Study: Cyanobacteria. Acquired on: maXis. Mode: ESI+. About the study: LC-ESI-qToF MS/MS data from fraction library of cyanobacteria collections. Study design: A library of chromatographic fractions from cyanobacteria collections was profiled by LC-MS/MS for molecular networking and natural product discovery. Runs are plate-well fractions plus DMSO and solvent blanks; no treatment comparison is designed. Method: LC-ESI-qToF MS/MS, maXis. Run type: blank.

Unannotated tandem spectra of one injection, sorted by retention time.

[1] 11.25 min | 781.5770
{"productMz": [226.9518, 444.4611, 469.2755, 470.2775, 471.2760, 472.4835, 473.4944, 497.3076, 498.3146, 525.3334, 526.3389, 777.4858, 778.5428, 778.6752, 779.4215, 779.5056, 779.5685, 781.5783],
 "intensity": [4, 2, 4, 2, 2, 6, 3, 3, 4, 3, 4, 2, 7, 3, 3, 4, 9, 100]}

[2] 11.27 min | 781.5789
{"productMz": [226.9492, 243.0875, 257.2632, 362.9291, 447.2947, 469.2807, 470.2804, 470.4772, 472.4842, 473.4880, 497.3087, 498.3138, 525.3429, 777.5787, 778.4521, 778.5453, 779.5441, 781.5804],
 "intensity": [3, 2, 2, 2, 1, 5, 2, 2, 3, 2, 3, 3, 4, 2, 2, 6, 4, 100]}

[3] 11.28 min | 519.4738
{"productMz": [97.1005, 113.0574, 226.9607, 253.2884, 268.2932, 270.3173, 283.2773, 317.8922, 382.9418, 385.8997, 393.1941, 500.2810, 511.1792, 515.9013, 516.5129, 517.4587, 517.5155, 519.4730],
 "intensity": [3, 3, 3, 4, 3, 6, 4, 3, 4, 4, 4, 3, 4, 7, 7, 12, 9, 100]}

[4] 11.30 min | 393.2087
{"productMz": [158.9642, 167.0327, 173.0824, 188.9772, 226.9506, 241.8437, 247.1370, 284.2663, 312.1453, 325.8154, 326.9120, 352.8092, 362.1882, 389.1123, 390.4011, 391.1733, 391.2659, 393.2117],
 "intensity": [14, 3, 4, 3, 12, 4, 4, 3, 3, 3, 3, 4, 3, 3, 3, 5, 4, 100]}

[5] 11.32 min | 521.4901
{"productMz": [226.9550, 233.2338, 252.8768, 270.3125, 283.1701, 320.8676, 385.1807, 388.8532, 401.9243, 405.8480, 419.1218, 441.2993, 491.3955, 492.5477, 519.3222, 519.3574, 519.4750, 521.4912],
 "intensity": [1, 1, 1, 1, 1, 1, 1, 1, 1, 1, 1, 1, 1, 1, 1, 1, 21, 100]}

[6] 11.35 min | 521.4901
{"productMz": [270.3140, 275.0934, 320.8641, 336.6961, 443.3313, 485.7993, 486.2873, 487.0108, 503.3185, 506.9847, 513.7334, 518.3391, 518.4696, 519.2562, 519.4752, 519.5887, 519.7687, 521.4897],
 "intensity": [2, 1, 1, 1, 1, 1, 1, 1, 1, 1, 1, 1, 1, 1, 18, 1, 1, 100]}

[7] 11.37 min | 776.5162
{"productMz": [226.9503, 285.2643, 428.4193, 430.4452, 431.4412, 440.4304, 469.2766, 470.4714, 472.4821, 473.5014, 497.3059, 525.3403, 580.8649, 647.4501, 678.9484, 772.4925, 774.4767, 774.8766],
 "intensity": [43, 35, 82, 67, 53, 48, 53, 43, 54, 44, 63, 52, 38, 35, 35, 100, 75, 73]}

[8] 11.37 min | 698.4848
{"productMz": [90.9772, 107.0859, 158.9631, 226.9530, 292.9632, 311.2926, 362.9260, 430.9142, 498.8997, 566.8840, 649.5531, 694.4777, 695.4271, 695.5953, 696.0099, 696.5986, 696.6483, 698.4877],
 "intensity": [6, 5, 12, 22, 6, 7, 16, 10, 7, 15, 5, 6, 8, 11, 7, 9, 12, 100]}

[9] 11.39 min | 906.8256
{"productMz": [158.9617, 175.0041, 226.9494, 294.9331, 359.8809, 362.9233, 364.9389, 430.9153, 451.9108, 498.8940, 521.4913, 615.4943, 634.4251, 634.8786, 702.8618, 770.8449, 839.4711, 904.5580],
 "intensity": [19, 11, 100, 14, 12, 21, 12, 25, 12, 18, 11, 11, 11, 17, 13, 15, 12, 15]}

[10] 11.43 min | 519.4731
{"productMz": [123.1031, 182.8898, 183.1240, 217.1094, 226.9503, 265.9577, 269.1807, 270.3177, 382.9381, 419.2360, 484.3138, 498.4843, 516.5057, 517.2248, 517.3012, 517.3755, 517.4608, 519.4702],
 "intensity": [16, 16, 18, 15, 15, 16, 18, 21, 18, 16, 19, 18, 43, 26, 15, 38, 15, 100]}

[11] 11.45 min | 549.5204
{"productMz": [158.9279, 175.0341, 243.9433, 259.0344, 281.2639, 282.3109, 288.1582, 322.3467, 350.2361, 415.1985, 467.8640, 481.2573, 492.5509, 502.3613, 520.5309, 530.5226, 547.5024, 549.5200],
 "intensity": [16, 15, 13, 12, 14, 13, 16, 14, 12, 13, 12, 29, 18, 13, 13, 15, 68, 100]}

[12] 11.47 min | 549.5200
{"productMz": [130.1571, 226.2444, 226.9575, 254.2825, 265.9754, 347.9194, 413.2668, 430.8979, 481.2661, 482.2513, 492.5488, 532.7488, 547.2553, 547.3310, 547.3784, 547.4135, 547.5046, 549.5214],
 "intensity": [6, 7, 9, 8, 9, 7, 7, 7, 18, 7, 16, 6, 9, 8, 16, 7, 52, 100]}

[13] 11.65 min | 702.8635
{"productMz": [158.9636, 226.9515, 268.3065, 294.9486, 362.8896, 362.9259, 430.9132, 431.9095, 495.2656, 498.8992, 568.8915, 669.4735, 669.5544, 670.9611, 698.9946, 699.4808, 699.9856, 700.6289],
 "intensity": [36, 40, 11, 12, 11, 21, 100, 14, 12, 31, 12, 15, 11, 14, 23, 15, 19, 14]}

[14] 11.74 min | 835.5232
{"productMz": [149.1379, 173.0776, 174.0836, 226.9506, 398.3927, 430.9142, 498.4973, 499.9069, 510.4233, 532.5147, 566.8824, 771.4875, 831.5294, 832.4821, 832.5798, 833.5600, 833.6033, 835.5166],
 "intensity": [11, 100, 14, 40, 10, 16, 10, 9, 12, 10, 23, 12, 10, 14, 10, 11, 12, 9]}

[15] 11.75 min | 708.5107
{"productMz": [439.2032, 495.2659, 496.2682, 497.2709, 551.3265, 552.3327, 607.3906, 608.3910, 663.4528, 664.4562, 665.4573, 708.5118],
 "intensity": [6, 38, 11, 2, 16, 8, 11, 3, 100, 31, 5, 100]}

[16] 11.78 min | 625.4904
{"productMz": [226.9522, 266.9734, 282.3113, 336.8098, 340.3401, 347.7749, 363.1093, 373.2048, 482.5287, 493.5688, 520.5728, 559.5094, 598.4909, 602.3338, 603.2817, 622.6131, 623.7937, 625.4898],
 "intensity": [9, 6, 4, 5, 5, 5, 5, 8, 5, 4, 6, 5, 8, 4, 5, 5, 5, 100]}

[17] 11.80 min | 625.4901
{"productMz": [200.9527, 226.9397, 252.8771, 284.2699, 311.2925, 312.2898, 340.3596, 341.3653, 365.3314, 393.2102, 492.5480, 520.5807, 522.6092, 587.2918, 622.4356, 623.3785, 623.4250, 625.4916],
 "intensity": [9, 8, 7, 8, 20, 9, 17, 8, 8, 8, 8, 8, 8, 8, 18, 11, 12, 100]}

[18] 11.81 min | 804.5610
{"productMz": [146.1179, 158.9626, 226.9526, 362.9268, 388.2337, 430.9084, 468.4507, 470.4559, 496.4870, 497.4916, 498.5090, 498.9160, 499.5115, 800.5071, 801.6693, 802.4072, 802.5232, 804.5624],
 "intensity": [100, 25, 45, 12, 11, 15, 12, 11, 21, 18, 49, 13, 13, 15, 14, 14, 27, 46]}

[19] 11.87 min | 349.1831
{"productMz": [129.0810, 158.9635, 216.9401, 218.1784, 241.0986, 258.7533, 267.1537, 285.1700, 304.2738, 312.0508, 324.9218, 332.2888, 346.1884, 347.1036, 347.1320, 347.1690, 347.2610, 349.1827],
 "intensity": [5, 3, 4, 4, 3, 4, 3, 3, 4, 3, 3, 3, 3, 4, 5, 5, 4, 100]}

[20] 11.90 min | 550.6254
{"productMz": [177.0430, 215.1201, 254.2808, 254.3129, 268.2923, 284.3069, 415.2401, 443.5106, 451.3577, 462.7135, 464.5005, 465.5005, 481.2561, 492.5503, 508.5466, 509.5450, 548.5787, 550.6276],
 "intensity": [10, 10, 13, 9, 13, 9, 8, 8, 8, 11, 10, 9, 9, 16, 100, 14, 9, 95]}

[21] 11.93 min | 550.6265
{"productMz": [195.1049, 256.2609, 296.3308, 298.3384, 310.3126, 425.2148, 481.2635, 482.2661, 492.5405, 508.5460, 509.5441, 510.5427, 534.4132, 535.5548, 547.3407, 547.5076, 548.6143, 550.6272],
 "intensity": [8, 13, 7, 13, 8, 9, 15, 7, 13, 94, 40, 9, 8, 8, 9, 14, 13, 100]}

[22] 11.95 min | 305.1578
{"productMz": [136.0626, 215.1373, 239.1984, 287.1593, 303.1133, 303.1436, 305.1568],
 "intensity": [8, 4, 5, 6, 5, 7, 100]}

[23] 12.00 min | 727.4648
{"productMz": [103.0511, 226.9505, 396.1483, 414.2960, 417.8929, 469.3561, 567.8892, 569.2783, 685.4330, 685.5132, 686.4352, 687.4429, 688.4523, 723.4911, 725.3792, 725.4612, 725.6445, 727.4623],
 "intensity": [10, 27, 9, 11, 9, 10, 9, 9, 89, 9, 44, 11, 10, 10, 9, 15, 10, 100]}

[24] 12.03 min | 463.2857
{"productMz": [120.9837, 158.9637, 159.9639, 226.9534, 288.1523, 347.1224, 352.8077, 393.1965, 399.3317, 400.1593, 424.2845, 460.2982, 461.2743, 461.3663],
 "intensity": [34, 62, 29, 100, 39, 29, 32, 27, 30, 27, 27, 32, 36, 36]}

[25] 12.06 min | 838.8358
{"productMz": [158.9633, 226.9528, 265.9632, 362.9267, 430.9113, 451.3491, 498.5148, 498.9066, 499.5016, 532.4807, 566.8840, 567.8873, 634.8745, 702.8669, 770.8558, 835.5223, 836.5031, 836.6462],
 "intensity": [31, 100, 13, 14, 11, 10, 11, 11, 13, 13, 34, 13, 11, 23, 15, 13, 9, 12]}

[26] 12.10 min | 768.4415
{"productMz": [158.9653, 226.9554, 258.2829, 362.9253, 428.4240, 430.4404, 430.9137, 457.4463, 498.8957, 566.8870, 702.8655, 764.5281, 765.5121, 766.4464, 766.5334, 766.6644, 766.7809, 768.4434],
 "intensity": [26, 100, 16, 22, 25, 37, 38, 15, 26, 20, 19, 27, 24, 35, 27, 15, 15, 41]}

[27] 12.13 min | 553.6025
{"productMz": [254.2840, 256.2624, 258.2828, 259.1144, 282.3209, 285.2943, 311.2847, 312.3230, 313.6805, 492.5589, 493.5465, 508.5458, 509.5473, 510.5498, 550.6299, 551.3511, 551.6266, 551.8323],
 "intensity": [4, 12, 4, 4, 8, 4, 4, 5, 4, 4, 4, 100, 40, 11, 16, 21, 14, 8]}

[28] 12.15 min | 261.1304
{"productMz": [163.0748, 178.9885, 188.9850, 259.0237, 259.1192, 259.1535, 259.2112, 259.2977, 261.1310],
 "intensity": [3, 3, 3, 4, 4, 3, 3, 4, 100]}

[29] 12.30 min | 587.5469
{"productMz": [158.9628, 226.9513, 266.8544, 311.9345, 352.9006, 397.7061, 405.1428, 451.1923, 456.4966, 489.3771, 516.7834, 521.4976, 584.4542, 584.6019, 584.9092, 585.4727, 585.5395, 587.5488],
 "intensity": [4, 3, 2, 3, 2, 2, 2, 3, 2, 3, 2, 2, 2, 3, 2, 3, 3, 100]}

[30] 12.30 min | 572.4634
{"productMz": [158.9678, 196.0931, 226.9535, 265.9681, 305.1595, 320.1825, 393.2456, 439.1478, 444.6679, 498.3902, 530.5291, 531.5320, 532.5377, 569.3125, 569.5626, 570.3112, 570.3520, 572.4623],
 "intensity": [8, 7, 9, 7, 7, 7, 8, 8, 7, 19, 22, 9, 8, 37, 7, 9, 8, 100]}

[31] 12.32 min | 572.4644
{"productMz": [218.1251, 226.9528, 258.1801, 301.1188, 301.1948, 303.1461, 371.1694, 397.3010, 471.3881, 498.3879, 499.3926, 500.3858, 524.5576, 530.5329, 569.3155, 570.1796, 570.3145, 572.4627],
 "intensity": [8, 13, 7, 7, 6, 6, 10, 8, 10, 10, 8, 7, 7, 26, 25, 7, 6, 100]}

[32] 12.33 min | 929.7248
{"productMz": [146.9512, 264.1560, 345.1221, 488.3206, 546.4654, 546.8376, 560.4507, 565.2337, 590.5415, 658.3686, 663.8594, 845.1892, 859.5180, 867.5328, 925.6382, 926.6181, 926.7816, 929.7223],
 "intensity": [6, 6, 6, 6, 6, 7, 7, 6, 8, 8, 6, 7, 7, 11, 6, 9, 6, 100]}

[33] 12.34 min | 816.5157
{"productMz": [226.9477, 234.9603, 362.9298, 445.0957, 484.4755, 512.4919, 529.3682, 533.2541, 534.2516, 549.2858, 649.4268, 678.6025, 777.9765, 813.4920, 813.5563, 813.6400, 814.5327, 816.5160],
 "intensity": [70, 26, 26, 24, 32, 32, 40, 69, 27, 23, 28, 38, 23, 25, 25, 40, 25, 100]}

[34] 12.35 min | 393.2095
{"productMz": [158.9660, 165.0940, 170.0741, 195.1189, 226.9507, 252.7600, 254.9925, 301.9695, 350.8177, 358.0453, 358.0868, 362.1960, 390.2717, 391.1451, 391.2079, 393.2088],
 "intensity": [14, 6, 6, 7, 12, 10, 7, 6, 6, 7, 9, 7, 6, 6, 6, 100]}

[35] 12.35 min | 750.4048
{"productMz": [158.9671, 226.9553, 242.9284, 362.9329, 444.4612, 579.3511, 618.6498, 695.3375, 709.3826, 710.3852, 711.3815, 712.3820, 713.3800, 746.8494, 747.8514, 748.5058, 748.6736, 750.3967],
 "intensity": [4, 17, 5, 7, 5, 5, 5, 4, 100, 23, 31, 16, 6, 8, 14, 6, 7, 6]}

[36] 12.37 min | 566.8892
{"productMz": [90.9736, 158.9652, 209.0481, 226.9523, 254.2845, 282.2844, 292.9558, 294.9385, 310.3184, 328.3425, 362.9287, 430.9155, 431.9333, 521.5361, 522.5609, 551.4370, 563.4926, 564.5009],
 "intensity": [11, 63, 13, 100, 13, 10, 10, 45, 11, 13, 74, 29, 12, 12, 25, 12, 20, 13]}

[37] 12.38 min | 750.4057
{"productMz": [146.1202, 158.9679, 362.9371, 444.4628, 678.6263, 693.3424, 709.3798, 710.3819, 711.2842, 711.3822, 711.5432, 712.3848, 713.3898, 746.8569, 747.5829, 747.6239, 747.8591, 748.6706],
 "intensity": [4, 5, 5, 8, 6, 15, 100, 54, 4, 67, 4, 13, 4, 6, 4, 4, 6, 4]}

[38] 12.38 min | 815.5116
{"productMz": [117.0710, 139.0295, 158.9610, 200.9584, 226.9496, 482.4781, 496.4988, 511.5153, 533.2558, 535.2652, 550.2926, 552.8962, 678.5959, 776.9622, 813.5109, 813.5497, 813.6506, 815.5173],
 "intensity": [11, 11, 15, 10, 25, 11, 13, 10, 25, 16, 10, 12, 17, 10, 17, 15, 18, 100]}

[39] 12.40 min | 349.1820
{"productMz": [172.9910, 215.0586, 218.1697, 307.2739, 347.1662, 347.2505, 347.2987, 349.1842],
 "intensity": [7, 8, 7, 7, 10, 9, 8, 100]}

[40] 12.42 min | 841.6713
{"productMz": [158.9629, 226.9532, 227.9562, 265.9582, 362.9272, 430.9167, 498.9013, 566.8931, 567.8900, 627.6827, 634.8835, 702.8586, 704.6127, 705.6157, 837.5459, 839.5248, 839.6586, 841.6727],
 "intensity": [15, 68, 9, 10, 13, 13, 11, 23, 9, 9, 15, 19, 30, 13, 9, 16, 20, 100]}

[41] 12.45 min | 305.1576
{"productMz": [177.0747, 195.1022, 234.9758, 244.1863, 247.1341, 248.1206, 270.1875, 303.1125, 303.1422, 305.1577],
 "intensity": [7, 7, 6, 9, 6, 6, 7, 14, 6, 100]}

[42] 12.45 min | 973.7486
{"productMz": [158.9634, 226.9515, 294.9355, 362.9263, 430.9168, 471.1986, 476.2929, 498.8986, 566.8819, 600.2353, 677.4411, 702.8566, 704.6197, 838.8401, 968.9071, 969.5545, 970.8967, 973.7515],
 "intensity": [6, 44, 10, 21, 15, 6, 6, 6, 8, 7, 8, 8, 15, 6, 7, 6, 6, 100]}

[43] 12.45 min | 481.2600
{"productMz": [131.1628, 163.9758, 206.8754, 206.9985, 283.8103, 319.2604, 394.4464, 410.8513, 441.2891, 450.7447, 452.4745, 478.4951, 479.2510, 479.3600, 481.2604],
 "intensity": [7, 9, 10, 7, 7, 7, 7, 9, 11, 9, 7, 8, 14, 10, 100]}

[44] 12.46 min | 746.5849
{"productMz": [158.9634, 226.9523, 276.2735, 387.2696, 419.3976, 678.5999, 679.6049, 680.6045, 681.6071, 700.5757, 701.5927, 709.3813, 710.3843, 711.3830, 743.5146, 743.6292, 744.8371, 746.5894],
 "intensity": [3, 9, 4, 4, 3, 29, 12, 4, 4, 4, 4, 100, 38, 9, 4, 5, 10, 6]}

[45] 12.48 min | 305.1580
{"productMz": [135.0525, 303.0967, 303.1515, 305.1577],
 "intensity": [5, 6, 5, 100]}

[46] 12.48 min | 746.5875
{"productMz": [158.9611, 226.9485, 445.4491, 522.2317, 608.4452, 654.3363, 678.6017, 679.5991, 680.6104, 693.3412, 694.3651, 699.3092, 709.3818, 710.3820, 711.3763, 742.5699, 743.6163, 746.5771],
 "intensity": [5, 5, 4, 3, 4, 4, 24, 12, 5, 7, 3, 3, 100, 26, 6, 4, 4, 4]}
